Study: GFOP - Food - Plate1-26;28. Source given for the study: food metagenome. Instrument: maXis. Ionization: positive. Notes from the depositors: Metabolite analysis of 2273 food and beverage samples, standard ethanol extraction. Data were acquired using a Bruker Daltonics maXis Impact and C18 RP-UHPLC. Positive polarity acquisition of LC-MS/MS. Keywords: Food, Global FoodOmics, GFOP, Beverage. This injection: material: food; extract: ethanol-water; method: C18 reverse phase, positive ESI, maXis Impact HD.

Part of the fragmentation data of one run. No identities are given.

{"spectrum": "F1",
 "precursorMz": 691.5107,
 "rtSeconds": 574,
 "peakList": [[260.232, 52], [282.281, 64], [337.104, 39], [688.475, 46], [689.492, 133], [691.512, 999]]}

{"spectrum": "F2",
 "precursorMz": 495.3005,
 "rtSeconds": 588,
 "peakList": [[171.028, 20], [184.076, 20], [242.286, 22], [270.314, 29], [363.198, 18], [492.404, 37], [495.299, 999]]}

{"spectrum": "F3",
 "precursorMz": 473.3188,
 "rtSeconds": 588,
 "peakList": [[249.068, 164], [250.067, 37], [305.130, 479], [306.134, 135], [361.192, 999], [362.194, 243], [363.206, 39], [417.253, 189], [418.259, 62], [470.392, 42], [471.363, 101]]}

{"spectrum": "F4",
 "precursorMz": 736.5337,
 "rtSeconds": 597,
 "peakList": [[184.074, 196], [185.076, 11], [339.292, 6], [482.309, 6], [734.567, 18], [736.534, 999]]}

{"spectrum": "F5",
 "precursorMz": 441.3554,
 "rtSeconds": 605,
 "peakList": [[441.300, 124], [441.357, 999]]}

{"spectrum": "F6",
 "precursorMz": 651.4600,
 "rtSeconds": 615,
 "peakList": [[95.087, 12], [133.101, 9], [173.090, 9], [249.155, 11], [317.209, 60], [318.209, 16], [335.256, 18], [339.292, 16], [367.248, 9], [373.233, 32], [374.236, 9], [409.303, 9], [587.443, 9], [648.498, 10], [648.739, 46], [649.502, 142], [649.747, 25], [651.460, 999]]}

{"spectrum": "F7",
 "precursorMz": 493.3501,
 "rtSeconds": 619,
 "peakList": [[109.101, 51], [127.111, 325], [128.115, 41], [270.318, 63], [327.254, 923], [328.251, 159], [349.235, 291], [350.238, 94], [493.352, 999]]}

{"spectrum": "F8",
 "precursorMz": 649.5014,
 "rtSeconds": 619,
 "peakList": [[181.073, 11], [313.269, 12], [337.234, 53], [337.272, 16], [338.240, 9], [355.289, 13], [393.263, 28], [493.354, 5], [647.486, 76], [649.502, 999]]}

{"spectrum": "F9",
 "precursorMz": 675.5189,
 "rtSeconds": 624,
 "peakList": [[303.233, 23], [337.237, 109], [393.262, 43], [394.269, 24], [395.275, 21], [575.511, 33], [577.513, 57], [578.523, 35], [673.501, 661], [675.515, 999]]}

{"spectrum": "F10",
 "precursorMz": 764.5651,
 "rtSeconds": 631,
 "peakList": [[125.003, 16], [184.074, 581], [185.078, 71], [186.080, 18], [262.251, 18], [459.247, 19], [594.510, 19], [601.479, 18], [760.581, 13], [761.589, 73], [762.593, 29], [764.565, 999]]}

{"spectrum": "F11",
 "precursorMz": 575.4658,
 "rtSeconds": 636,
 "peakList": [[95.088, 53], [149.132, 36], [263.237, 47], [279.238, 80], [319.225, 124], [320.230, 48], [536.507, 42], [554.512, 49], [555.522, 61], [573.395, 35], [573.440, 54], [575.465, 999]]}

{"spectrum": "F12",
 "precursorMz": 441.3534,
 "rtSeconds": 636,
 "peakList": [[163.127, 41], [173.022, 294], [176.145, 102], [439.313, 55], [441.356, 999]]}

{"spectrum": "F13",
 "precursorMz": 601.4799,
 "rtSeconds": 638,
 "peakList": [[319.224, 90], [320.229, 25], [321.243, 27], [599.474, 16], [601.481, 999]]}

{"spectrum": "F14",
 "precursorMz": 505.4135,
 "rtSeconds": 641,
 "peakList": [[144.083, 30], [505.415, 999]]}

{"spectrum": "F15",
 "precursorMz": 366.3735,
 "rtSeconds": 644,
 "peakList": [[298.313, 54], [366.373, 999]]}

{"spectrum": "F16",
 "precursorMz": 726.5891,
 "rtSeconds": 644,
 "peakList": [[250.252, 84], [262.254, 999], [263.258, 265], [264.256, 31], [280.262, 178], [281.265, 38], [528.518, 66], [529.521, 48], [546.525, 163], [547.528, 65], [625.516, 34], [708.569, 41], [709.579, 86], [724.801, 32]]}

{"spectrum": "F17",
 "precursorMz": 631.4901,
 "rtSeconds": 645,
 "peakList": [[319.223, 83], [629.477, 387], [631.489, 999]]}

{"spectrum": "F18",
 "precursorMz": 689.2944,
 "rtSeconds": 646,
 "peakList": [[127.114, 24], [190.905, 22], [327.253, 55], [331.264, 43], [332.264, 29], [349.204, 28], [349.233, 60], [355.285, 133], [356.288, 37], [377.269, 84], [378.269, 23], [521.305, 41], [521.381, 999], [522.385, 319], [523.391, 90], [547.473, 51], [631.493, 30], [632.499, 25], [685.547, 24], [686.448, 31], [686.542, 34], [687.529, 40]]}

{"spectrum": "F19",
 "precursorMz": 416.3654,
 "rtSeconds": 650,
 "peakList": [[123.081, 21], [150.068, 194], [151.076, 999], [152.081, 140], [164.084, 30], [177.091, 55], [191.107, 179], [192.112, 24], [205.123, 30], [416.366, 267]]}

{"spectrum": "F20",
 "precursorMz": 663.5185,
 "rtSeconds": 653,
 "peakList": [[187.035, 13], [313.278, 17], [351.250, 82], [352.258, 15], [416.360, 12], [599.458, 11], [617.507, 11], [663.517, 999]]}

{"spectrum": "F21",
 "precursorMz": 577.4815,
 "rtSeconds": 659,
 "peakList": [[137.135, 17], [321.242, 150], [322.248, 26], [575.434, 23], [577.481, 999]]}

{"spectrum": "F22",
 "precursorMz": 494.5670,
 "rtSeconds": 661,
 "peakList": [[144.079, 23], [494.567, 999]]}

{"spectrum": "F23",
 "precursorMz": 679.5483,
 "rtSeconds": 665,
 "peakList": [[339.250, 22], [395.273, 9], [676.551, 22], [676.771, 5], [677.400, 7], [677.453, 8], [677.540, 31], [677.776, 5], [679.549, 999]]}

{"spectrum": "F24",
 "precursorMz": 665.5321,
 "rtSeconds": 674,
 "peakList": [[353.268, 24], [354.268, 7], [409.293, 10], [662.542, 6], [665.533, 999]]}

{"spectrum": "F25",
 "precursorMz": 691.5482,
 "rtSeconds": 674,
 "peakList": [[332.258, 15], [339.292, 25], [353.266, 77], [354.263, 31], [409.292, 27], [411.348, 28], [551.496, 16], [637.479, 63], [638.483, 19], [688.540, 19], [689.573, 115], [691.548, 999]]}

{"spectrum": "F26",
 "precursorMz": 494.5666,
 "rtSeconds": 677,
 "peakList": [[336.801, 23], [494.567, 999]]}

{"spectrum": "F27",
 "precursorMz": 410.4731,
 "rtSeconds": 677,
 "peakList": [[97.066, 59], [109.064, 53], [123.081, 46], [410.472, 999]]}

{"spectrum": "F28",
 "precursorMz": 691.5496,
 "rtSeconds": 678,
 "peakList": [[263.237, 14], [339.290, 21], [353.267, 119], [354.270, 36], [409.293, 34], [411.356, 10], [433.340, 13], [551.503, 9], [689.568, 87], [691.548, 999]]}

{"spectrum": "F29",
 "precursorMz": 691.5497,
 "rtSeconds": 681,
 "peakList": [[263.237, 5], [351.250, 25], [352.257, 8], [433.333, 6], [688.643, 6], [689.569, 41], [691.549, 999]]}

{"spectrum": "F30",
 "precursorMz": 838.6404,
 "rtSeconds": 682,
 "peakList": [[835.590, 16], [838.636, 999]]}

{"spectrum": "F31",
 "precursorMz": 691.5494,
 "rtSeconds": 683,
 "peakList": [[123.119, 5], [135.117, 5], [245.230, 5], [263.240, 14], [289.219, 6], [313.273, 14], [341.305, 9], [351.250, 108], [352.254, 17], [361.214, 6], [407.279, 30], [408.284, 13], [411.343, 10], [435.245, 6], [551.492, 6], [688.526, 6], [689.480, 8], [689.571, 49], [691.548, 999]]}

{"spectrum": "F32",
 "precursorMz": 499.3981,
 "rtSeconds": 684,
 "peakList": [[496.571, 79], [499.399, 999]]}

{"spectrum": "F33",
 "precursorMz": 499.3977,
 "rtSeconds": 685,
 "peakList": [[496.572, 106], [499.397, 999]]}

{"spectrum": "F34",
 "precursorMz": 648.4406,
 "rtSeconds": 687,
 "peakList": [[81.032, 23], [409.266, 25], [447.299, 24], [505.333, 22], [525.359, 26], [645.508, 99], [646.502, 50], [648.443, 999]]}

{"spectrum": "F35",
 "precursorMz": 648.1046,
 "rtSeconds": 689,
 "peakList": [[313.274, 29], [380.244, 36], [389.252, 30], [645.486, 79], [646.506, 48], [648.107, 999]]}

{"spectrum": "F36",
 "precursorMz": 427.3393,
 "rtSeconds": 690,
 "peakList": [[424.451, 78], [425.289, 125], [425.360, 48], [425.454, 60], [427.342, 999]]}

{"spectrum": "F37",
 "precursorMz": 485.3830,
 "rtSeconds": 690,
 "peakList": [[485.381, 999]]}

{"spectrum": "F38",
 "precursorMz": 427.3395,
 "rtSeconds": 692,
 "peakList": [[354.378, 43], [424.457, 142], [425.456, 54], [427.341, 999]]}

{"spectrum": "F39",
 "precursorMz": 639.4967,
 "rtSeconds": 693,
 "peakList": [[636.511, 41], [639.496, 999]]}

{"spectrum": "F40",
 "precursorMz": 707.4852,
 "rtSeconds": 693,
 "peakList": [[90.979, 31], [639.497, 999], [640.502, 416], [641.501, 107], [705.569, 99]]}

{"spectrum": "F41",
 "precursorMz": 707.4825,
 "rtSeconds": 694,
 "peakList": [[90.978, 80], [639.411, 56], [639.497, 999], [640.505, 367], [641.498, 86], [704.518, 40], [705.561, 161]]}

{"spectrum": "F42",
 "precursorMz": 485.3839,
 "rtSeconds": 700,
 "peakList": [[485.382, 999]]}

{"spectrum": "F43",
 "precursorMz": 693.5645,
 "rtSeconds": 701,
 "peakList": [[639.505, 16], [667.798, 13], [690.501, 13], [690.572, 45], [691.548, 24], [693.565, 999]]}

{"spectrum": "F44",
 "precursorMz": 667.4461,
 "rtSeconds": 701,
 "peakList": [[389.254, 27], [467.309, 37], [601.485, 35], [621.414, 34], [667.451, 999]]}

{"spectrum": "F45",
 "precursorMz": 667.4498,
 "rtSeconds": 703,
 "peakList": [[447.290, 38], [601.482, 34], [664.454, 27], [667.451, 999]]}

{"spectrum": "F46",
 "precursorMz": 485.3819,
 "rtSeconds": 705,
 "peakList": [[485.381, 999]]}

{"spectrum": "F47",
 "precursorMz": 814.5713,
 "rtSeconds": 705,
 "peakList": [[151.088, 33], [814.569, 999]]}

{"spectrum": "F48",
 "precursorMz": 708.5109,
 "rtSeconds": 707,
 "peakList": [[439.206, 75], [440.207, 29], [495.269, 545], [496.269, 210], [497.269, 29], [551.329, 873], [552.260, 21], [552.333, 369], [553.340, 68], [607.392, 989], [608.394, 450], [609.397, 91], [663.455, 999], [664.459, 504], [665.464, 87], [705.558, 23], [708.511, 31]]}

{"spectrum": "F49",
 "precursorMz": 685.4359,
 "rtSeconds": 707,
 "peakList": [[685.436, 999]]}

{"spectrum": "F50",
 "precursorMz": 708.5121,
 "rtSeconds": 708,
 "peakList": [[439.204, 72], [495.267, 655], [496.268, 200], [497.270, 31], [551.329, 877], [552.331, 374], [553.335, 75], [607.392, 999], [608.396, 467], [609.401, 89], [663.455, 934], [664.374, 27], [664.456, 447], [665.458, 121], [708.510, 35]]}

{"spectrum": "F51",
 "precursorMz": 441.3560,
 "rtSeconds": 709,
 "peakList": [[352.678, 157], [353.178, 65], [353.678, 99], [403.207, 18], [439.466, 33], [441.356, 999]]}

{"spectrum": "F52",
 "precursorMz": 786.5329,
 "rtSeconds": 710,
 "peakList": [[122.097, 21], [123.092, 100], [124.088, 999], [125.083, 274], [126.087, 26], [127.089, 30], [184.075, 91], [495.261, 65], [551.327, 62], [552.323, 31], [607.397, 71], [608.398, 45], [663.447, 75], [664.456, 45], [665.460, 20], [784.486, 135]]}

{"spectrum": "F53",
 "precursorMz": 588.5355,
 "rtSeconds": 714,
 "peakList": [[306.279, 999], [307.283, 260], [308.296, 955], [309.298, 232], [324.293, 190], [325.294, 132], [326.309, 226], [585.483, 77]]}

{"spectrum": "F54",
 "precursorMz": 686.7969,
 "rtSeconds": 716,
 "peakList": [[481.310, 45], [525.356, 40], [615.500, 497], [616.503, 483], [617.492, 66], [670.781, 44], [671.118, 55], [683.429, 40], [684.465, 40], [686.796, 999]]}

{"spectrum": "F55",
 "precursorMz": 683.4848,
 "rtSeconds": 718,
 "peakList": [[301.212, 21], [615.496, 999], [616.500, 442], [617.500, 76]]}

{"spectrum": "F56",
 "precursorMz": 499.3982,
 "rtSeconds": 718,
 "peakList": [[496.572, 106], [497.575, 31], [499.398, 999]]}

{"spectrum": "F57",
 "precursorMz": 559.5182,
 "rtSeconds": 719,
 "peakList": [[557.440, 103], [559.517, 999]]}

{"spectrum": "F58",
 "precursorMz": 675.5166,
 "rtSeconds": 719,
 "peakList": [[321.243, 130], [355.281, 45], [419.272, 102], [615.494, 114], [616.497, 56], [673.528, 44], [675.517, 999]]}

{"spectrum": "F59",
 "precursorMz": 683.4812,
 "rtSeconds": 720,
 "peakList": [[90.978, 73], [615.495, 999], [616.498, 444], [617.507, 71], [681.419, 42]]}

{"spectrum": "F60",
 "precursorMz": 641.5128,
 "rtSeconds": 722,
 "peakList": [[639.411, 56], [641.511, 999]]}

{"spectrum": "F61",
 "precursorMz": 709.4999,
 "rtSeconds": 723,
 "peakList": [[90.978, 48], [641.510, 999], [642.458, 37], [642.517, 499], [643.518, 104], [706.136, 52], [706.490, 60]]}

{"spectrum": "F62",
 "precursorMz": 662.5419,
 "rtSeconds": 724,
 "peakList": [[321.238, 16], [377.272, 13], [662.542, 999]]}

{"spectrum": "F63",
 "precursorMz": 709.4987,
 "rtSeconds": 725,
 "peakList": [[641.513, 999], [642.518, 425], [643.513, 83], [705.804, 103], [706.138, 201], [706.466, 97], [706.807, 44], [707.138, 37], [707.487, 32], [707.573, 39]]}
